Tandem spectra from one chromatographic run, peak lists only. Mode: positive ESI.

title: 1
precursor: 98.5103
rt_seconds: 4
peak_mz: [56.0495, 59.0488, 60.0435, 69.0704, 78.9976, 81.0349, 82.0655, 88.0251, 97.0078]
intensity: [3, 3, 4, 2, 17, 2, 3, 2, 100]

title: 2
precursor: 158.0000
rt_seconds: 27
peak_mz: [46.0273, 56.9421, 56.9640, 58.0649, 72.0810, 72.9374, 80.0515, 84.9596, 90.9483, 90.9772, 97.0094, 97.9681, 98.9823, 102.0918, 106.9920, 108.9588, 113.9633, 115.0186, 117.9347, 117.9588, 121.0086, 125.0029, 125.9614, 126.1287, 126.9686, 128.9700, 131.9744, 136.9534, 138.0469, 138.9918, 139.0168, 141.0693, 148.9757, 149.9857, 154.9649, 154.9904]
intensity: [8, 11, 53, 68, 100, 19, 9, 23, 11, 53, 10, 17, 11, 9, 28, 31, 40, 9, 8, 9, 12, 37, 11, 16, 18, 10, 43, 11, 9, 29, 15, 9, 9, 13, 12, 12]

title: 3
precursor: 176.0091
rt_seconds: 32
peak_mz: [63.0017, 72.9363, 72.9858, 78.9972, 88.9816, 90.9484, 97.0077, 97.9682, 106.9920, 113.9644, 116.9763, 120.0234, 125.0024, 130.0084, 131.9751, 134.9866, 136.9536, 143.0130, 146.0297, 148.0183, 152.9977, 158.0029, 171.0345]
intensity: [6, 3, 7, 20, 7, 3, 60, 6, 86, 2, 72, 10, 100, 10, 3, 6, 2, 4, 2, 38, 8, 6, 3]

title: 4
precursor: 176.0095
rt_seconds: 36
peak_mz: [63.0021, 72.9862, 78.9970, 86.0193, 88.9818, 90.9475, 97.0078, 97.9687, 106.9920, 116.9762, 120.0237, 125.0025, 130.0082, 131.9736, 134.9868, 143.0124, 148.0184, 152.9975, 158.0028, 171.0344, 176.0135]
intensity: [4, 6, 21, 2, 7, 3, 61, 3, 83, 66, 9, 100, 10, 3, 3, 3, 33, 6, 4, 3, 6]

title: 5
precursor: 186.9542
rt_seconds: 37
peak_mz: [57.0330, 81.0690, 84.9595, 87.0020, 97.9690, 100.0266, 102.9983, 113.9639, 117.9805, 120.9535, 120.9802, 121.0075, 125.9858, 126.9691, 130.9916, 135.9903, 138.9640, 138.9907, 139.0185, 147.0504, 147.9904, 148.0194, 148.9771, 149.0022, 156.9745, 162.0065, 162.0358, 165.0249, 166.0292, 166.9591, 167.0124, 174.9849, 176.0311, 181.0256, 184.9696, 185.0231]
intensity: [8, 14, 100, 12, 11, 9, 6, 12, 6, 6, 9, 30, 26, 7, 28, 7, 9, 57, 58, 6, 6, 6, 6, 26, 6, 13, 25, 7, 8, 8, 29, 14, 6, 7, 19, 8]

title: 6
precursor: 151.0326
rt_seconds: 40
peak_mz: [66.0186, 68.9819, 69.9829, 70.9795, 78.9969, 82.0137, 86.9929, 87.9939, 88.9905, 97.0077, 100.0246, 105.0034, 106.0043, 107.0008, 110.0087, 111.0095, 112.0063, 114.9876, 115.9890, 116.9854, 118.0350, 123.0139, 124.0148, 125.0114, 128.0192, 129.0204, 132.9982, 133.9996, 146.0299, 147.0314]
intensity: [5, 38, 4, 3, 3, 15, 100, 12, 7, 2, 12, 55, 6, 4, 30, 3, 3, 40, 5, 4, 8, 32, 5, 4, 22, 3, 26, 3, 20, 3]

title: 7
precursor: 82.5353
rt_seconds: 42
peak_mz: [58.9977, 69.0272, 71.0292, 72.0276, 77.0080, 78.0321, 80.0345, 81.0331]
intensity: [8, 5, 29, 8, 10, 3, 100, 19]

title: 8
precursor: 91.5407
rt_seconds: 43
peak_mz: [58.9977, 62.0237, 71.0290, 72.0280, 77.0085, 78.0368, 80.0345, 81.0336, 82.0136, 83.0380, 89.0402]
intensity: [5, 6, 78, 3, 3, 2, 100, 4, 10, 3, 6]

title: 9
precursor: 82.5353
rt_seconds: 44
peak_mz: [58.9982, 71.0287, 72.0277, 77.0080, 78.0331, 80.0343, 81.0335]
intensity: [10, 28, 6, 4, 4, 100, 14]

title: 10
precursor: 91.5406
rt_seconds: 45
peak_mz: [58.9974, 62.0234, 71.0292, 72.0284, 77.0084, 78.0360, 80.0345, 81.0338, 82.0135, 83.0376, 87.0424, 89.0397]
intensity: [5, 4, 47, 3, 3, 3, 100, 6, 5, 2, 3, 10]

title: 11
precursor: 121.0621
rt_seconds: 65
peak_mz: [53.0384, 57.0703, 59.0503, 62.0201, 65.0389, 68.9827, 68.9972, 77.0385, 78.0420, 78.0488, 79.0223, 80.9474, 81.0347, 84.9600, 86.9930, 88.0254, 91.0545, 92.0586, 93.0699, 94.0739, 95.0488, 97.0197, 102.0466, 103.0539, 104.0578, 105.0041, 105.0447, 110.0083, 119.0455, 121.0649]
intensity: [25, 2, 2, 2, 8, 4, 2, 43, 3, 2, 8, 18, 5, 3, 22, 3, 65, 5, 40, 5, 18, 2, 3, 100, 11, 13, 15, 2, 3, 64]

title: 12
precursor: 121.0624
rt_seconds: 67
peak_mz: [53.0387, 54.0403, 55.0187, 60.0443, 61.0630, 65.0390, 77.0386, 78.0467, 79.0204, 79.0527, 80.0492, 80.0592, 80.9480, 81.0340, 82.0140, 83.0089, 84.0114, 86.9928, 91.0539, 92.0572, 93.0439, 93.0702, 94.0399, 94.0707, 95.0498, 97.0079, 97.0169, 97.0288, 102.0460, 103.0541, 104.0565, 105.0022, 105.0448, 119.0353, 121.0648]
intensity: [36, 2, 3, 3, 2, 4, 35, 5, 11, 2, 2, 2, 27, 7, 2, 2, 4, 5, 91, 5, 3, 46, 6, 2, 22, 6, 2, 9, 5, 100, 4, 9, 16, 3, 76]

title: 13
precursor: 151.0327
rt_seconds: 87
peak_mz: [45.0329, 68.9820, 80.9471, 81.0678, 82.0122, 86.9931, 87.0043, 88.9813, 96.0107, 97.0064, 100.0246, 105.0037, 110.0084, 110.0205, 111.0134, 113.0090, 114.9882, 116.9745, 117.9907, 118.0344, 120.0238, 120.0337, 123.0138, 124.0145, 125.0139, 128.0196, 129.0188, 132.0043, 132.9983, 133.9986, 137.0323, 141.0507, 146.0296, 147.0319, 148.0264, 149.0306]
intensity: [5, 6, 4, 4, 4, 21, 4, 3, 3, 5, 3, 17, 8, 8, 2, 4, 17, 3, 3, 16, 5, 4, 100, 12, 5, 13, 3, 3, 8, 4, 3, 9, 41, 9, 3, 4]

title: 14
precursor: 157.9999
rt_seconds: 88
peak_mz: [56.9642, 58.0650, 58.9533, 59.0476, 60.0805, 62.9787, 74.9528, 80.9476, 81.0706, 82.0132, 82.9448, 84.9586, 97.0086, 98.9206, 99.0427, 99.9796, 101.0080, 101.9779, 105.0039, 110.0067, 110.0144, 112.9842, 115.0403, 117.9915, 118.0350, 120.0217, 120.0327, 123.0150, 128.0184, 130.0662, 130.9960, 136.0011, 137.0292, 137.9991, 146.0291, 156.1015]
intensity: [9, 36, 7, 5, 5, 7, 5, 49, 6, 6, 9, 8, 9, 5, 7, 39, 8, 8, 6, 10, 5, 12, 6, 31, 17, 5, 6, 19, 9, 7, 6, 100, 5, 10, 7, 7]

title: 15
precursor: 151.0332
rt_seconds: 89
peak_mz: [45.0338, 68.9823, 78.9973, 79.0533, 82.9447, 86.9931, 88.9897, 96.0088, 97.0079, 100.0235, 105.0030, 106.0062, 106.0162, 106.9995, 110.0085, 113.9650, 114.9876, 115.9880, 118.0347, 119.0346, 123.0137, 124.0140, 125.0003, 125.0131, 128.0090, 128.0202, 131.9744, 132.9980, 133.9995, 134.9957, 137.9976, 141.0494, 146.0295, 147.0316, 149.0291, 151.0363]
intensity: [4, 4, 6, 3, 6, 19, 3, 5, 9, 4, 23, 3, 4, 5, 15, 7, 24, 3, 35, 3, 100, 13, 3, 9, 3, 11, 6, 11, 3, 3, 3, 8, 43, 11, 3, 6]

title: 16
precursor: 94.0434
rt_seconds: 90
peak_mz: [55.0177, 58.9962, 60.0224, 71.0292, 72.0282, 77.0086, 77.0383, 78.0325, 79.0421, 80.0346, 81.0343, 83.0380, 84.0372, 87.0443, 89.0402, 92.0445, 94.0451]
intensity: [6, 5, 4, 56, 9, 20, 6, 13, 18, 100, 10, 9, 6, 9, 45, 17, 52]

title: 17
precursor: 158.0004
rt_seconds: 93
peak_mz: [56.9641, 56.9710, 57.0700, 58.0652, 58.9532, 69.0686, 70.0648, 71.0493, 80.9479, 82.9452, 82.9987, 83.0484, 84.9595, 85.0646, 97.9699, 97.9932, 99.9804, 101.0100, 101.9780, 102.0902, 106.9920, 108.9585, 110.0087, 113.0695, 114.0906, 115.0411, 117.9909, 119.0192, 119.9901, 123.0133, 128.0184, 131.9747, 136.0013, 137.0308, 146.0298, 156.0860]
intensity: [9, 6, 12, 55, 23, 6, 8, 7, 42, 17, 8, 9, 12, 14, 7, 8, 89, 7, 8, 8, 5, 6, 7, 9, 12, 6, 33, 8, 6, 9, 6, 7, 100, 7, 17, 7]

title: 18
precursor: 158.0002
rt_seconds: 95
peak_mz: [56.9419, 56.9650, 57.0702, 58.0646, 58.9534, 63.0024, 72.0816, 72.9374, 80.9476, 82.9459, 83.0503, 84.9599, 99.9799, 100.9817, 101.0601, 102.0919, 102.9714, 110.0094, 112.9868, 117.9904, 118.0345, 119.0179, 123.0136, 123.1160, 126.9688, 128.0188, 131.9747, 132.0500, 133.0200, 136.0012, 136.9933, 137.0009, 137.0294, 138.9910, 141.0531, 146.0299]
intensity: [6, 6, 6, 56, 17, 4, 4, 6, 35, 5, 8, 5, 39, 15, 5, 10, 9, 8, 9, 26, 5, 8, 12, 5, 6, 10, 9, 5, 7, 100, 9, 8, 12, 6, 6, 16]

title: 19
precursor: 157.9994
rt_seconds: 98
peak_mz: [55.0540, 56.9646, 58.0642, 72.0813, 78.9995, 80.9491, 82.0137, 82.9441, 84.9596, 85.0661, 86.9934, 95.0865, 97.0087, 97.9678, 99.9794, 101.0120, 102.0929, 110.0090, 112.9844, 117.0257, 117.9898, 118.0347, 119.9868, 123.0131, 123.1160, 134.0330, 136.0006, 137.0017, 137.0243, 137.0660, 137.9977, 138.9902, 141.9242, 142.0353, 146.0280, 154.0128]
intensity: [12, 15, 69, 8, 7, 28, 11, 7, 13, 10, 12, 11, 8, 11, 36, 8, 10, 7, 12, 6, 6, 31, 13, 16, 7, 6, 100, 18, 12, 6, 17, 12, 6, 7, 7, 12]

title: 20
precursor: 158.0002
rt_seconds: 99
peak_mz: [56.9419, 56.9649, 58.0653, 58.9527, 62.9822, 75.0357, 80.9489, 82.0135, 83.0273, 84.9593, 85.0650, 86.9939, 97.0085, 97.9683, 99.0468, 99.9798, 100.0239, 106.9925, 112.9856, 117.9909, 118.0340, 118.9913, 123.0147, 128.0182, 131.9736, 133.0203, 135.0524, 136.0009, 137.0028, 137.0300, 137.9990, 138.9909, 141.0496, 141.0687, 146.0300, 156.0863]
intensity: [7, 7, 91, 15, 8, 7, 13, 12, 7, 10, 14, 6, 12, 14, 6, 63, 7, 13, 9, 24, 20, 6, 16, 11, 14, 7, 7, 100, 17, 8, 9, 11, 7, 7, 18, 12]

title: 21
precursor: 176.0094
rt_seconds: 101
peak_mz: [58.0648, 63.0008, 72.9865, 78.9964, 86.9930, 88.9809, 97.0076, 102.0125, 105.0035, 106.9918, 110.0086, 111.0097, 112.0050, 114.9880, 116.9764, 118.0351, 120.0245, 123.0132, 124.0142, 125.0023, 128.0191, 129.0222, 130.0073, 132.9975, 139.0181, 141.0523, 143.0126, 146.0295, 147.0319, 148.0185, 151.0098, 152.9988, 158.0036, 169.0468, 170.0472, 176.0131]
intensity: [4, 3, 7, 20, 4, 5, 49, 5, 4, 81, 33, 5, 3, 6, 74, 15, 9, 24, 3, 100, 22, 5, 13, 7, 5, 4, 5, 57, 12, 44, 10, 9, 5, 11, 4, 9]

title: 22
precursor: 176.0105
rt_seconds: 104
peak_mz: [63.0017, 72.9856, 78.9969, 86.9928, 88.9809, 92.9015, 97.0075, 106.9918, 110.0081, 111.0098, 112.0052, 114.9878, 116.9763, 118.0347, 119.0497, 120.0243, 123.0137, 124.0148, 125.0023, 128.0193, 129.0199, 130.0080, 130.0163, 132.9977, 134.9867, 143.0131, 146.0293, 147.0307, 148.0186, 149.0204, 151.0093, 152.0088, 152.9973, 158.0033, 169.0459, 176.0127]
intensity: [5, 5, 22, 8, 4, 4, 65, 77, 30, 3, 5, 6, 69, 23, 4, 9, 24, 3, 100, 20, 3, 9, 5, 9, 7, 6, 47, 6, 39, 4, 8, 3, 8, 7, 11, 5]

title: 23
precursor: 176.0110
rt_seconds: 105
peak_mz: [58.0649, 63.0017, 78.9971, 86.9932, 88.9809, 97.0078, 105.0033, 106.9919, 110.0085, 111.0103, 112.0062, 114.9876, 116.9763, 117.9789, 118.0350, 119.0486, 120.0233, 123.0146, 125.0026, 126.0070, 128.0198, 129.0227, 130.0080, 132.9969, 139.0179, 143.0385, 146.0296, 147.0308, 148.0186, 151.0091, 152.9990, 158.0024, 169.0462, 171.0352, 174.0247, 176.0138]
intensity: [4, 4, 17, 2, 8, 48, 4, 71, 23, 3, 6, 5, 51, 3, 11, 3, 10, 13, 100, 3, 16, 3, 8, 4, 3, 3, 39, 7, 39, 5, 4, 5, 6, 3, 3, 8]

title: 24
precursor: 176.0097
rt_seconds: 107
peak_mz: [72.9866, 78.9970, 86.9926, 97.0076, 105.0037, 106.9919, 110.0086, 111.0123, 112.0070, 114.9873, 116.9762, 118.0345, 120.0238, 123.0138, 125.0026, 128.0193, 128.9508, 129.0223, 130.0082, 130.0161, 132.9994, 134.9878, 139.0181, 141.0516, 143.0139, 143.0393, 146.0296, 147.0302, 148.0182, 151.0090, 152.9980, 158.0025, 169.0463, 171.0352, 176.0129]
intensity: [4, 11, 6, 40, 5, 72, 24, 3, 5, 3, 45, 13, 6, 14, 100, 17, 2, 2, 6, 4, 3, 3, 3, 4, 3, 4, 30, 3, 30, 6, 6, 3, 5, 2, 6]

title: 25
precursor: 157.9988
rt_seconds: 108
peak_mz: [56.9653, 58.0650, 58.9537, 59.0657, 60.9510, 80.9478, 81.0708, 82.0121, 84.0447, 84.9588, 90.9505, 97.9690, 99.9800, 100.9811, 101.9757, 102.0917, 102.9964, 105.0038, 108.9576, 115.0385, 115.0570, 117.9903, 118.0282, 123.0135, 125.0028, 131.9747, 135.0161, 136.0008, 137.0005, 137.9971, 138.9918, 141.0479, 142.0313, 146.0294, 149.9859, 154.0118]
intensity: [27, 63, 23, 6, 6, 15, 13, 9, 6, 24, 6, 16, 43, 9, 15, 7, 6, 7, 11, 13, 8, 16, 7, 22, 13, 11, 9, 100, 12, 12, 10, 6, 8, 9, 7, 8]

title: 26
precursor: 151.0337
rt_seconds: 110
peak_mz: [45.0329, 56.9656, 78.9965, 82.0136, 86.9933, 87.0050, 96.0098, 97.0084, 99.0139, 105.0029, 106.0029, 106.0148, 106.9912, 109.0196, 110.0079, 110.0199, 111.0205, 113.9634, 114.9876, 115.9894, 116.9770, 118.0358, 119.0358, 120.0238, 122.0198, 123.0141, 124.0152, 125.0014, 125.0113, 128.0186, 131.9748, 132.9978, 141.0516, 146.0300, 147.0318, 148.0289]
intensity: [4, 4, 10, 4, 18, 10, 11, 33, 5, 22, 4, 5, 6, 4, 22, 4, 11, 8, 13, 4, 4, 13, 6, 9, 5, 100, 11, 9, 8, 10, 5, 11, 6, 47, 5, 6]

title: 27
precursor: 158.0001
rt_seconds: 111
peak_mz: [55.0154, 56.9419, 56.9645, 57.0696, 58.0647, 58.9526, 62.9806, 68.9962, 72.0812, 80.9486, 81.0690, 82.9440, 84.9586, 85.0641, 87.0605, 97.0089, 97.9692, 99.9796, 102.0931, 105.0039, 113.0107, 113.9637, 117.9907, 119.0386, 123.0107, 123.1166, 125.0035, 131.9748, 136.0012, 137.0028, 137.0331, 137.9951, 138.9927, 146.0293, 149.9855, 155.9876]
intensity: [6, 6, 32, 15, 100, 14, 6, 7, 11, 12, 11, 12, 13, 7, 6, 20, 14, 74, 7, 9, 6, 12, 29, 6, 7, 6, 15, 25, 99, 12, 11, 8, 13, 10, 8, 8]

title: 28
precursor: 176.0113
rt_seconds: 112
peak_mz: [63.0022, 72.9861, 78.9967, 86.9929, 88.9818, 91.0545, 97.0077, 97.9684, 105.0029, 106.9920, 110.0087, 112.0063, 114.9878, 116.9762, 118.0348, 119.0361, 120.0239, 123.0137, 125.0022, 126.0061, 128.0196, 129.0201, 130.0079, 131.9740, 132.9983, 141.0508, 143.0121, 146.0300, 147.0315, 148.0189, 151.0089, 152.9983, 158.0034, 169.0460, 171.0349, 176.0138]
intensity: [5, 5, 29, 8, 4, 4, 54, 4, 4, 91, 28, 4, 5, 71, 14, 3, 11, 11, 100, 3, 16, 3, 6, 3, 3, 3, 5, 29, 7, 45, 8, 8, 5, 10, 4, 6]

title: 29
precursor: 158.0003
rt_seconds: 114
peak_mz: [56.9641, 58.0646, 58.9531, 70.0658, 80.9481, 81.0698, 82.0134, 83.0498, 84.9590, 85.0635, 86.9931, 90.9453, 91.0545, 95.0857, 97.0078, 97.9693, 99.9792, 102.9694, 115.9644, 116.0004, 117.9914, 118.0340, 119.9888, 120.0230, 123.1167, 125.0015, 126.9684, 136.0013, 137.0017, 138.0000, 138.9897, 139.0324, 141.0072, 146.0290, 154.9897, 156.0854]
intensity: [47, 100, 12, 12, 17, 12, 19, 7, 34, 13, 10, 9, 6, 10, 6, 14, 55, 9, 8, 6, 13, 17, 9, 7, 8, 15, 15, 54, 16, 13, 8, 7, 7, 12, 17, 10]

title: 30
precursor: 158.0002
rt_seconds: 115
peak_mz: [55.9344, 56.9645, 57.0713, 58.0650, 58.9537, 63.0015, 73.0647, 80.9484, 81.0698, 83.0164, 84.9590, 89.9399, 96.9404, 97.9706, 99.9805, 101.9767, 102.9699, 106.9594, 110.0084, 113.9687, 116.9775, 117.9907, 118.0355, 123.0160, 125.0024, 126.9684, 131.9738, 136.0007, 137.0009, 137.0282, 137.9993, 138.9907, 140.0059, 148.9612, 149.9878, 151.0361]
intensity: [7, 23, 5, 34, 16, 8, 7, 15, 5, 7, 11, 6, 6, 9, 52, 9, 8, 6, 6, 11, 7, 15, 11, 5, 31, 15, 14, 100, 6, 8, 12, 5, 12, 6, 6, 7]

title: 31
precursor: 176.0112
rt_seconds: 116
peak_mz: [72.9865, 78.9969, 86.9916, 88.9811, 97.0078, 105.0038, 106.9919, 110.0086, 111.0100, 112.0058, 114.9872, 116.9762, 118.0353, 120.0235, 123.0137, 124.0151, 125.0027, 128.0200, 129.0195, 130.0081, 130.0172, 132.9978, 134.9864, 139.0176, 143.0129, 146.0300, 147.0309, 148.0187, 151.0086, 152.9981, 153.9556, 158.0028, 169.0461, 170.0470, 171.0347, 176.0135]
intensity: [5, 23, 3, 4, 45, 4, 87, 16, 3, 3, 5, 64, 6, 10, 15, 3, 100, 14, 4, 10, 4, 3, 3, 4, 6, 30, 5, 43, 8, 7, 3, 5, 8, 3, 3, 9]

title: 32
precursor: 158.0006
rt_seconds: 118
peak_mz: [56.9648, 58.0651, 58.9526, 60.9496, 62.9820, 69.0698, 72.0809, 80.9463, 84.9597, 85.0647, 93.0715, 95.0848, 97.0071, 97.9672, 99.9795, 108.9581, 112.9848, 117.9897, 118.0033, 118.0339, 119.0382, 120.9762, 123.1169, 125.0036, 125.9632, 126.9682, 131.9736, 136.0004, 137.9983, 138.9897, 141.0507, 146.0286, 148.0170, 148.9759, 154.9632, 154.9886]
intensity: [25, 54, 10, 7, 9, 7, 16, 10, 23, 11, 7, 10, 9, 11, 72, 14, 9, 16, 13, 17, 7, 10, 12, 9, 7, 7, 19, 100, 18, 7, 7, 15, 8, 7, 13, 7]

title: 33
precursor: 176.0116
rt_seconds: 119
peak_mz: [63.0019, 72.9867, 78.9968, 86.9935, 88.9809, 91.0550, 97.0076, 105.0029, 106.9919, 110.0087, 111.0105, 114.9878, 116.9760, 118.0347, 120.0234, 123.0142, 125.0023, 126.0059, 128.0193, 130.0073, 131.9740, 132.9988, 134.9881, 139.0176, 143.0128, 143.0398, 146.0302, 147.0315, 148.0189, 151.0081, 151.0350, 152.9979, 158.0033, 169.0460, 171.0353, 176.0131]
intensity: [4, 3, 15, 3, 6, 2, 48, 3, 76, 13, 3, 4, 60, 6, 8, 11, 100, 3, 11, 7, 3, 2, 2, 3, 5, 3, 18, 5, 44, 6, 3, 6, 5, 6, 2, 7]

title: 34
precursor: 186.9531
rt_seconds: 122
peak_mz: [84.9596, 97.0077, 97.9682, 102.9801, 103.9841, 110.0095, 111.0486, 116.9734, 117.9596, 120.0244, 120.9825, 121.0085, 123.0149, 125.9855, 127.1293, 128.0205, 130.9629, 131.0889, 131.9775, 136.0003, 138.9913, 139.0192, 142.0358, 144.9675, 145.0366, 146.0292, 146.0704, 148.0958, 153.0020, 161.0186, 162.0075, 164.0413, 165.9833, 174.9832, 184.0304, 184.9696]
intensity: [100, 11, 7, 6, 8, 5, 6, 7, 8, 10, 20, 9, 7, 10, 5, 11, 7, 5, 5, 8, 59, 7, 5, 6, 6, 30, 6, 6, 8, 6, 25, 8, 15, 10, 5, 19]

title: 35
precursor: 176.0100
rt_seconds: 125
peak_mz: [63.0018, 72.9859, 78.9970, 82.0133, 86.0182, 86.9937, 88.9812, 90.9471, 97.0076, 97.9686, 106.9920, 110.0087, 111.0100, 112.0057, 114.9878, 116.9761, 118.0356, 120.0232, 123.0131, 125.0024, 128.0195, 130.0077, 130.0165, 134.9863, 141.0515, 143.0132, 143.0392, 146.0296, 147.0315, 148.0184, 151.0079, 152.9965, 158.0021, 169.0467, 171.0354, 176.0139]
intensity: [2, 7, 21, 2, 3, 2, 5, 3, 52, 4, 78, 19, 2, 2, 3, 76, 4, 15, 8, 100, 11, 11, 2, 4, 2, 4, 2, 14, 5, 30, 6, 5, 6, 2, 3, 7]

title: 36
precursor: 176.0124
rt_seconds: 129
peak_mz: [63.0012, 72.9861, 78.9972, 88.9817, 97.0079, 97.9690, 106.9920, 110.0086, 111.0104, 116.9763, 118.0353, 120.0241, 123.0146, 125.0028, 128.0198, 130.0079, 132.9976, 134.9855, 139.0188, 143.0134, 143.0414, 146.0304, 148.0193, 151.0093, 152.9972, 153.0074, 158.0031, 169.0468, 176.0141]
intensity: [3, 9, 21, 8, 53, 3, 85, 9, 3, 74, 8, 13, 5, 100, 7, 12, 2, 3, 3, 7, 2, 16, 29, 5, 8, 2, 9, 4, 4]

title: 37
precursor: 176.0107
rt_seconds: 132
peak_mz: [63.0018, 72.9861, 78.9970, 86.0179, 88.9817, 91.0548, 97.0080, 105.0019, 106.9918, 110.0086, 112.0069, 114.9863, 116.9762, 118.0347, 120.0236, 123.0135, 125.0028, 126.0053, 128.0190, 130.0082, 132.9983, 134.9876, 143.0133, 143.0401, 146.0302, 146.9615, 147.0309, 148.0190, 151.0093, 152.9973, 158.0035, 169.0452, 171.0335, 176.0141]
intensity: [4, 5, 19, 2, 5, 3, 51, 2, 94, 9, 2, 2, 67, 5, 8, 7, 100, 2, 6, 7, 2, 3, 4, 3, 18, 2, 4, 39, 3, 8, 4, 3, 3, 6]

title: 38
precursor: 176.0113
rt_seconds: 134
peak_mz: [55.9345, 63.0015, 72.9860, 78.9966, 88.9826, 91.0530, 97.0078, 97.9685, 106.9919, 107.9955, 110.0082, 114.9880, 116.9760, 118.0347, 120.0236, 123.0137, 125.0026, 126.0051, 128.0192, 129.0196, 130.0075, 131.9757, 134.9865, 139.0194, 143.0123, 143.0396, 146.0301, 147.0315, 148.0184, 151.0089, 152.9967, 158.0024, 169.0462, 171.0347, 176.0132]
intensity: [2, 6, 7, 26, 5, 3, 57, 4, 93, 2, 13, 2, 66, 5, 9, 8, 100, 2, 7, 2, 13, 3, 6, 2, 5, 2, 14, 3, 39, 5, 6, 8, 4, 3, 8]

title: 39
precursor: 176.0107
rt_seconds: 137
peak_mz: [63.0022, 72.9861, 78.9970, 86.9923, 88.9817, 91.0535, 97.0077, 97.9687, 106.9919, 110.0087, 114.9872, 116.9763, 118.0351, 120.0228, 123.0143, 125.0025, 125.9617, 128.0188, 130.0086, 134.9867, 139.0175, 143.0136, 143.0397, 146.0301, 147.0314, 148.0184, 152.9972, 158.0025, 169.0449, 171.0343, 176.0140]
intensity: [4, 6, 20, 4, 5, 2, 68, 2, 100, 7, 3, 74, 6, 8, 4, 98, 2, 7, 9, 4, 3, 7, 4, 13, 4, 43, 6, 3, 3, 3, 8]

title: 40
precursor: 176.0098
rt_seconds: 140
peak_mz: [63.0015, 72.9861, 78.9970, 88.9815, 97.0080, 97.9690, 106.9920, 110.0089, 116.9762, 118.0346, 120.0244, 123.0140, 125.0025, 128.0197, 130.0073, 134.9865, 139.0173, 143.0127, 143.0399, 146.0299, 148.0185, 151.0097, 152.9978, 158.0033, 169.0461, 171.0334, 176.0137]
intensity: [4, 5, 22, 6, 59, 3, 88, 6, 80, 6, 11, 3, 100, 5, 9, 4, 3, 4, 2, 10, 41, 3, 6, 7, 3, 3, 8]

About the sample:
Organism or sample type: Taonia atomaria
Mass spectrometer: LCMS q-TOF
Material: thallus surface
Extract: methanol surface dip (5 s)
Data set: Taonia atomaria intrathallE project LCMS pos
Accession: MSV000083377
